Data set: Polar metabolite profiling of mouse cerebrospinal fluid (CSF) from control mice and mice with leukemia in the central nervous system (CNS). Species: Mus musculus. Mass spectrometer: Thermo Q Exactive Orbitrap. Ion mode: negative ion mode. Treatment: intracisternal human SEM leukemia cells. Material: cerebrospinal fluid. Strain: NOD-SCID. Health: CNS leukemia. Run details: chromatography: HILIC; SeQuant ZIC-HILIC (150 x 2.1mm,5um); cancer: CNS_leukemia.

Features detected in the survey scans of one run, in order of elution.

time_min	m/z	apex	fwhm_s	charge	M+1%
2.56	133.041	3.5e6	18	1	8
2.56	135.062	2.5e6	14	-	-
2.56	151.040	1.6e6	13	-	-
2.56	362.994	1.6e6	16	-	-
2.56	163.051	1.3e6	51	-	-
2.56	134.049	1.0e6	6	-	-
2.56	135.014	8.8e5	29	-	-
2.56	172.025	7.3e5	11	-	-
2.56	477.036	5.7e5	24	1	27
2.56	93.046	5.6e5	35	-	-
2.56	172.052	5.6e5	21	-	-
2.56	111.056	5.5e5	30	-	-
2.56	545.974	4.7e5	21	-	-
2.58	317.052	2.0e6	20	-	-
2.58	135.052	1.5e6	6	-	-
2.58	108.046	9.4e5	34	-	-
2.58	329.052	8.3e5	21	-	-
2.58	135.099	8.2e5	11	-	-
2.58	94.030	5.6e5	32	-	-
2.58	151.001	4.4e5	67	-	-
2.58	237.041	4.3e5	15	-	-
2.61	91.022	2.8e6	13	-	-
2.61	135.063	1.7e6	19	-	-
2.61	171.012	1.5e6	14	-	-
2.64	88.988	7.4e5	108	-	-
2.66	129.019	3.4e6	30	-	-
2.66	483.023	8.4e5	24	-	-
2.66	180.996	6.5e5	76	-	-
2.66	228.051	6.3e5	19	-	-
2.69	515.982	2.7e6	39	1	24
2.69	381.982	2.1e6	13	1	14
2.69	225.041	1.8e6	12	-	-
2.69	107.991	1.0e6	22	-	-
2.69	121.983	8.6e5	65	-	-
2.69	182.987	5.2e5	13	-	-
2.69	240.052	5.0e5	38	-	-
2.69	162.993	4.5e5	19	-	-
2.69	278.013	4.5e5	10	-	-
2.69	398.970	4.4e5	16	-	-
2.72	131.071	1.2e6	29	-	-
